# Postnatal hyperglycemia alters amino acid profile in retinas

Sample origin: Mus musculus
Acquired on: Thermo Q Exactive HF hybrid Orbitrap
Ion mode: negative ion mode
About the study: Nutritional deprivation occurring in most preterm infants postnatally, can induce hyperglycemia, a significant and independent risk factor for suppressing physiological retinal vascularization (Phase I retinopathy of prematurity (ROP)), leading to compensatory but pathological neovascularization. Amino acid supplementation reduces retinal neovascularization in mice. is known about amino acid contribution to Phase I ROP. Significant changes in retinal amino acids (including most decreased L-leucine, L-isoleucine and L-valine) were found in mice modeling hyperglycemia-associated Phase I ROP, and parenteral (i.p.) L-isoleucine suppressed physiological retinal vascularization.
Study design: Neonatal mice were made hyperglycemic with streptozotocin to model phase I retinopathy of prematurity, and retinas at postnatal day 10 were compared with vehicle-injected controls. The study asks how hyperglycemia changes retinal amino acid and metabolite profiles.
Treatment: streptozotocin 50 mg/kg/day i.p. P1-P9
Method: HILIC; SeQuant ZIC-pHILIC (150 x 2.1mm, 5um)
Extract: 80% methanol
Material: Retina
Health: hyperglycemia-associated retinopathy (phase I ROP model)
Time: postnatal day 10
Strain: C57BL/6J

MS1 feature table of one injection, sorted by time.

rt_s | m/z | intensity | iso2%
767 | 219.9775 | 8.5e4 | -
767 | 672.9396 | 4.1e4 | -
767 | 574.9619 | 4.0e4 | -
767 | 96.9160 | 2.8e4 | -
767 | 813.9584 | 2.6e4 | -
767 | 94.9966 | 1.9e4 | -
769 | 97.0205 | 3.3e4 | -
769 | 424.9655 | 3.3e4 | -
770 | 433.9419 | 8.3e4 | -
770 | 253.0495 | 5.9e4 | -
770 | 97.0200 | 4.4e4 | -
770 | 770.9164 | 3.0e4 | -
771 | 531.9196 | 8.3e4 | -
771 | 163.0237 | 4.6e4 | -
771 | 386.9734 | 4.5e4 | -
771 | 97.9725 | 3.2e4 | -
771 | 455.9244 | 3.2e4 | -
771 | 404.9836 | 2.9e4 | -
771 | 727.8740 | 2.1e4 | -
771 | 555.8652 | 2.0e4 | -
771 | 517.9983 | 2.0e4 | -
773 | 158.9242 | 6.3e4 | -
773 | 629.8965 | 5.5e4 | -
773 | 80.9621 | 3.9e4 | -
773 | 92.0242 | 2.6e4 | -
773 | 118.9170 | 2.4e4 | -
773 | 185.9012 | 2.0e4 | -
773 | 246.0726 | 1.6e4 | -
773 | 185.1537 | 1.5e4 | -
774 | 78.9454 | 6.0e4 | -
774 | 432.8561 | 5.8e4 | -
774 | 180.9509 | 5.6e4 | -
774 | 78.9708 | 5.6e4 | -
774 | 178.9391 | 3.4e4 | -
774 | 219.0615 | 2.3e4 | -
774 | 181.0132 | 1.9e4 | -
774 | 94.9631 | 1.7e4 | -
775 | 488.8772 | 1.3e5 | -
775 | 118.9503 | 8.6e4 | -
775 | 454.9761 | 7.3e4 | -
775 | 136.9609 | 5.7e4 | -
775 | 740.3083 | 1.5e4 | -
777 | 610.7999 | 8.7e4 | -
777 | 194.8958 | 8.5e4 | -
777 | 586.8542 | 3.9e4 | -
777 | 436.8277 | 1.8e4 | -
778 | 96.9516 | 8.8e4 | -
778 | 133.0968 | 3.3e4 | -
778 | 132.9300 | 3.1e4 | -
778 | 221.9835 | 2.3e4 | -
778 | 280.0129 | 2.2e4 | -
778 | 303.0943 | 1.5e4 | -
780 | 152.9259 | 4.3e4 | -
780 | 261.0376 | 3.0e4 | -
780 | 190.0169 | 2.5e4 | -
780 | 91.0387 | 2.5e4 | -
780 | 158.9429 | 1.7e4 | -
780 | 706.8134 | 1.5e4 | -
781 | 266.9673 | 1.2e5 | -
781 | 238.9764 | 7.8e4 | -
781 | 262.0023 | 6.1e4 | -
781 | 72.9919 | 4.5e4 | -
781 | 608.8363 | 2.9e4 | -
781 | 651.8787 | 2.0e4 | -
781 | 351.0373 | 1.7e4 | -
781 | 85.0112 | 1.7e4 | -
781 | 227.2009 | 1.7e4 | -
781 | 132.5925 | 1.6e4 | -
781 | 730.7602 | 1.5e4 | -
783 | 71.0126 | 1.3e5 | -
783 | 182.9959 | 9.0e4 | -
783 | 435.1188 | 6.1e4 | -
783 | 328.9679 | 2.6e4 | -
783 | 221.9461 | 2.5e4 | -
783 | 194.8677 | 2.0e4 | -
783 | 217.0550 | 1.8e4 | -
783 | 237.9800 | 1.6e4 | -
784 | 510.8590 | 6.6e4 | -
784 | 274.0249 | 5.6e4 | -
784 | 534.8047 | 4.1e4 | -
784 | 267.0354 | 3.6e4 | -
784 | 252.9726 | 3.3e4 | -
784 | 222.8647 | 2.7e4 | -
784 | 349.0217 | 2.6e4 | -
784 | 632.7819 | 2.6e4 | -
784 | 303.0120 | 2.4e4 | -
784 | 154.9950 | 2.3e4 | -
784 | 364.9442 | 2.2e4 | -
784 | 308.9917 | 2.1e4 | -
784 | 630.8185 | 2.1e4 | -
785 | 106.0398 | 6.7e4 | -
785 | 198.9170 | 4.0e4 | -
785 | 130.0862 | 3.1e4 | -
785 | 114.9799 | 2.8e4 | -
785 | 728.7950 | 1.7e4 | -
785 | 89.0079 | 1.6e4 | -
785 | 166.9740 | 1.5e4 | -
787 | 266.9578 | 2.2e4 | -
787 | 350.9496 | 1.5e4 | -
788 | 255.0746 | 2.1e4 | -
788 | 553.9014 | 2.0e4 | -
788 | 114.9807 | 1.6e4 | -
789 | 165.0182 | 6.4e4 | -
789 | 532.8410 | 3.7e4 | -
791 | 454.8381 | 4.0e4 | -
791 | 272.9470 | 3.6e4 | -
791 | 308.9683 | 3.4e4 | -
792 | 194.9364 | 1.4e5 | -
792 | 196.8939 | 8.5e4 | -
792 | 387.1172 | 3.8e4 | -
792 | 238.9098 | 2.3e4 | -
792 | 543.0300 | 2.1e4 | -
792 | 196.9280 | 1.9e4 | -
792 | 193.0343 | 1.7e4 | -
792 | 91.0380 | 1.6e4 | -
793 | 484.9866 | 2.1e4 | -
795 | 96.9605 | 2.3e4 | -
796 | 80.9640 | 9.0e4 | -
796 | 394.8461 | 2.6e4 | -
796 | 356.8612 | 2.5e4 | -
797 | 352.8899 | 7.4e4 | -
797 | 314.8797 | 6.3e4 | -
797 | 336.8872 | 5.0e4 | -
797 | 417.0202 | 4.6e4 | -
797 | 203.0665 | 4.1e4 | -
797 | 434.8640 | 4.0e4 | -
797 | 91.0387 | 1.8e4 | -
797 | 332.8903 | 1.8e4 | -
797 | 456.8459 | 1.7e4 | -
797 | 276.8948 | 1.5e4 | -
799 | 535.0373 | 8.7e4 | -
799 | 255.9124 | 3.1e4 | -
799 | 145.0507 | 2.3e4 | -
799 | 503.1619 | 2.1e4 | -
799 | 355.9609 | 1.8e4 | -
799 | 497.0551 | 1.7e4 | -
800 | 319.0431 | 1.4e5 | -
800 | 236.9021 | 7.4e4 | -
800 | 257.9838 | 6.7e4 | -
800 | 170.9958 | 3.2e4 | -
800 | 426.9137 | 2.3e4 | -
801 | 96.9852 | 8.4e4 | -
801 | 74.0235 | 8.2e4 | -
801 | 135.0564 | 5.6e4 | -
801 | 261.9910 | 2.6e4 | -
803 | 304.9817 | 1.4e5 | -
803 | 304.9911 | 1.3e5 | -
803 | 500.9719 | 9.5e4 | -
803 | 346.9475 | 7.0e4 | -
803 | 328.9369 | 3.2e4 | -
803 | 414.0189 | 3.0e4 | -
803 | 663.0254 | 2.9e4 | -
803 | 397.0791 | 1.8e4 | -
804 | 179.0115 | 5.3e4 | -
804 | 272.9235 | 5.1e4 | -
804 | 279.5661 | 4.6e4 | -
804 | 587.0300 | 4.4e4 | -
804 | 93.0177 | 4.4e4 | -
804 | 685.0073 | 3.9e4 | -
804 | 179.0996 | 3.7e4 | -
804 | 206.9594 | 3.3e4 | -
804 | 312.9771 | 3.1e4 | -
804 | 367.0196 | 3.0e4 | -
804 | 161.0080 | 2.7e4 | -
804 | 196.0119 | 2.6e4 | -
804 | 94.9626 | 2.6e4 | -
804 | 184.0006 | 2.5e4 | -
804 | 323.0281 | 2.2e4 | -
804 | 320.9964 | 2.2e4 | -
804 | 564.8049 | 2.1e4 | -
804 | 234.9130 | 2.0e4 | -
804 | 480.9721 | 1.8e4 | -
804 | 706.9890 | 1.8e4 | -
804 | 91.0051 | 1.7e4 | -
804 | 425.0378 | 1.5e4 | -
806 | 263.0381 | 9.3e4 | -
806 | 266.0878 | 8.7e4 | -
806 | 135.0007 | 7.8e4 | -
806 | 367.1050 | 3.9e4 | -
806 | 285.0185 | 3.8e4 | -
806 | 364.0646 | 3.5e4 | -
806 | 482.1019 | 3.5e4 | -
806 | 321.0630 | 2.9e4 | -
806 | 235.0130 | 2.9e4 | -
806 | 422.0257 | 2.8e4 | -
806 | 372.0516 | 2.6e4 | -
806 | 98.9546 | 2.3e4 | -
806 | 320.0748 | 2.3e4 | -
806 | 228.9958 | 2.2e4 | -
806 | 364.9579 | 2.2e4 | -
806 | 175.9455 | 2.0e4 | -
806 | 256.9097 | 1.9e4 | -
806 | 357.0702 | 1.6e4 | -
807 | 394.0672 | 1.4e5 | -
807 | 161.0444 | 1.4e5 | -
807 | 423.0222 | 1.1e5 | -
807 | 359.1194 | 9.6e4 | -
807 | 355.0101 | 5.9e4 | -
807 | 396.9916 | 4.9e4 | -
807 | 390.9546 | 4.5e4 | -
807 | 125.0232 | 2.8e4 | -
807 | 242.0334 | 2.6e4 | -
807 | 418.9735 | 2.4e4 | -
807 | 260.1248 | 2.2e4 | -
807 | 565.2927 | 2.1e4 | -
807 | 245.0273 | 1.8e4 | -
807 | 411.9956 | 1.5e4 | -
809 | 152.9852 | 1.3e5 | -
809 | 201.0372 | 1.3e5 | -
809 | 415.0363 | 8.7e4 | -
809 | 107.0351 | 8.5e4 | -
809 | 276.0066 | 7.3e4 | -
809 | 319.0367 | 6.9e4 | -
809 | 369.9765 | 6.4e4 | -
809 | 132.0555 | 3.3e4 | -
809 | 480.0219 | 2.6e4 | -
809 | 163.0614 | 2.2e4 | -
809 | 91.0289 | 2.1e4 | -
809 | 283.0293 | 2.0e4 | -
809 | 241.0300 | 1.9e4 | -
809 | 362.9959 | 1.9e4 | -
809 | 222.8660 | 1.9e4 | -
809 | 240.0719 | 1.7e4 | -
810 | 181.0132 | 3.1e4 | -
810 | 415.0754 | 2.4e4 | -
810 | 373.9839 | 2.4e4 | -
810 | 274.1405 | 2.2e4 | -
810 | 219.0478 | 1.7e4 | -
810 | 141.0182 | 1.6e4 | -
811 | 317.0986 | 4.2e4 | -
811 | 109.0395 | 4.0e4 | -
811 | 131.0352 | 2.1e4 | -
811 | 677.9639 | 1.7e4 | -
813 | 199.0061 | 1.6e4 | -
814 | 80.9639 | 7.7e4 | -
814 | 182.9959 | 5.3e4 | -
814 | 570.0721 | 1.8e4 | -
814 | 196.9906 | 1.6e4 | -
814 | 79.9561 | 1.6e4 | -
815 | 481.0500 | 7.1e4 | -
815 | 361.9244 | 4.0e4 | -
815 | 558.0047 | 3.4e4 | -
815 | 91.0388 | 2.0e4 | -
817 | 725.1097 | 1.2e5 | -
817 | 363.0477 | 1.1e5 | -
817 | 482.0093 | 9.6e4 | -
817 | 440.0276 | 5.0e4 | -
817 | 293.9687 | 4.7e4 | -
817 | 579.9868 | 4.2e4 | -
817 | 519.9942 | 3.7e4 | -
817 | 747.0920 | 3.7e4 | -
817 | 282.0840 | 3.7e4 | -
817 | 823.0861 | 2.3e4 | -
817 | 845.0684 | 2.3e4 | -
818 | 320.0206 | 3.7e4 | -
818 | 503.9915 | 2.2e4 | -
820 | 184.9847 | 1.3e5 | -
820 | 289.1150 | 1.1e5 | -
820 | 536.0690 | 2.8e4 | -
821 | 362.1764 | 3.4e4 | -
821 | 361.9289 | 2.7e4 | -
821 | 175.0350 | 2.0e4 | -
821 | 262.9626 | 1.6e4 | -
822 | 406.0148 | 1.7e4 | -
824 | 254.9907 | 3.8e4 | -
824 | 742.0690 | 3.1e4 | -
824 | 666.1419 | 2.7e4 | -
824 | 98.9656 | 2.6e4 | -
824 | 309.5061 | 2.1e4 | -
824 | 622.0804 | 1.7e4 | -
825 | 116.9273 | 3.8e4 | -
825 | 403.0076 | 1.7e4 | -
830 | 461.0267 | 1.2e5 | -
830 | 154.9739 | 7.4e4 | -
830 | 511.1051 | 6.3e4 | -
830 | 443.0160 | 6.1e4 | -
830 | 318.0937 | 2.4e4 | -
830 | 479.0374 | 2.2e4 | -
830 | 513.1208 | 2.0e4 | -
830 | 347.0470 | 2.0e4 | -
830 | 200.0555 | 1.8e4 | -
831 | 325.0649 | 1.2e5 | -
831 | 130.0316 | 9.6e4 | -
831 | 128.0341 | 7.9e4 | -
831 | 423.0420 | 5.0e4 | -
831 | 93.0177 | 3.8e4 | -
831 | 521.0193 | 2.2e4 | -
831 | 137.0394 | 1.9e4 | -
832 | 356.9991 | 1.3e5 | -
832 | 489.0763 | 8.9e4 | -
832 | 495.1104 | 4.5e4 | -
832 | 545.1028 | 3.3e4 | -
832 | 519.0520 | 1.6e4 | -
832 | 476.9581 | 1.6e4 | -
832 | 226.0350 | 1.5e4 | -
834 | 241.0113 | 9.4e4 | -
834 | 373.0651 | 3.8e4 | -
834 | 96.9859 | 3.5e4 | -
834 | 96.0079 | 3.4e4 | -
834 | 523.0575 | 2.8e4 | -
834 | 380.0151 | 2.8e4 | -
834 | 297.0702 | 1.8e4 | -
835 | 429.0874 | 1.4e5 | 9
835 | 281.0041 | 3.7e4 | -
835 | 378.9812 | 2.9e4 | -
835 | 445.0240 | 1.8e4 | -
836 | 402.0106 | 1.2e5 | -
836 | 447.0623 | 1.9e4 | -
836 | 416.9657 | 1.5e4 | -
838 | 332.0208 | 4.1e4 | -
838 | 196.9279 | 2.3e4 | -
838 | 152.9852 | 1.6e4 | -
839 | 261.0724 | 3.9e4 | -
839 | 94.9626 | 2.5e4 | -
839 | 91.0050 | 1.7e4 | -
839 | 349.0538 | 1.6e4 | -
839 | 665.2153 | 1.5e4 | -
842 | 94.9965 | 1.8e4 | -
845 | 118.9974 | 9.0e4 | -
845 | 220.8991 | 2.4e4 | -
845 | 332.0303 | 1.7e4 | -
845 | 316.8873 | 1.7e4 | -
845 | 358.8691 | 1.6e4 | -
846 | 241.0589 | 9.3e4 | -
846 | 271.0569 | 5.9e4 | -
846 | 149.0080 | 4.4e4 | -
846 | 387.0445 | 4.2e4 | -
846 | 356.3869 | 4.0e4 | -
846 | 192.9187 | 2.6e4 | -
846 | 200.9854 | 1.6e4 | -
846 | 236.9208 | 1.6e4 | -
847 | 252.9238 | 9.1e4 | -
847 | 247.0566 | 8.6e4 | -
847 | 136.9609 | 5.4e4 | -
847 | 260.8919 | 4.2e4 | -
847 | 336.8870 | 3.5e4 | -
847 | 194.9050 | 3.0e4 | -
847 | 122.9664 | 2.7e4 | -
847 | 665.0690 | 2.0e4 | -
847 | 546.0754 | 1.9e4 | -
849 | 158.9430 | 1.4e5 | -
849 | 238.9098 | 5.4e4 | -
849 | 304.0784 | 4.2e4 | -
849 | 316.0339 | 3.5e4 | -
849 | 132.0290 | 3.3e4 | -
849 | 156.9420 | 3.2e4 | -
849 | 184.9671 | 2.7e4 | -
849 | 276.8948 | 1.9e4 | -
849 | 267.0381 | 1.8e4 | -
849 | 264.9080 | 1.7e4 | -
849 | 228.9312 | 1.6e4 | -
850 | 146.0447 | 1.3e5 | -
850 | 190.0348 | 8.1e4 | -
850 | 224.9152 | 5.5e4 | -
850 | 196.9280 | 4.4e4 | -
850 | 288.0834 | 3.3e4 | -
850 | 162.9590 | 3.3e4 | -
850 | 96.9854 | 2.9e4 | -
850 | 188.9384 | 2.5e4 | -
850 | 166.9563 | 2.3e4 | -
850 | 234.9131 | 2.2e4 | -
850 | 356.7213 | 1.8e4 | -
850 | 154.9462 | 1.7e4 | -
850 | 229.0460 | 1.7e4 | -
850 | 348.9117 | 1.6e4 | -
851 | 180.9510 | 4.6e4 | -
851 | 330.9013 | 1.9e4 | -
853 | 172.9569 | 1.3e5 | -
853 | 152.9260 | 3.3e4 | -
853 | 192.0221 | 2.8e4 | -
853 | 336.9995 | 2.4e4 | -
854 | 175.0238 | 4.6e4 | -
855 | 270.9250 | 3.7e4 | -
855 | 91.0385 | 1.8e4 | -
857 | 168.9802 | 8.9e4 | -
857 | 132.8667 | 1.7e4 | -
857 | 187.0238 | 1.6e4 | -
858 | 216.9182 | 5.9e4 | -
858 | 353.0041 | 5.7e4 | -
858 | 98.9655 | 2.7e4 | -
858 | 238.9003 | 2.6e4 | -
858 | 94.9630 | 2.2e4 | -
858 | 96.9514 | 2.1e4 | -
858 | 94.9965 | 2.0e4 | -
860 | 93.0177 | 4.3e4 | -
860 | 262.9528 | 3.7e4 | -
860 | 254.0149 | 2.0e4 | -
860 | 175.9975 | 1.7e4 | -
860 | 298.0458 | 1.7e4 | -
860 | 318.0939 | 1.6e4 | -
861 | 107.0350 | 5.3e4 | -
861 | 132.0555 | 1.5e4 | -
862 | 109.0395 | 3.0e4 | -
864 | 275.0882 | 5.6e4 | -
865 | 165.0394 | 1.2e5 | -
865 | 244.9519 | 3.9e4 | -
866 | 298.0231 | 2.1e4 | -
866 | 329.0276 | 1.8e4 | -
868 | 246.0614 | 8.8e4 | 22
868 | 588.0754 | 5.9e4 | -
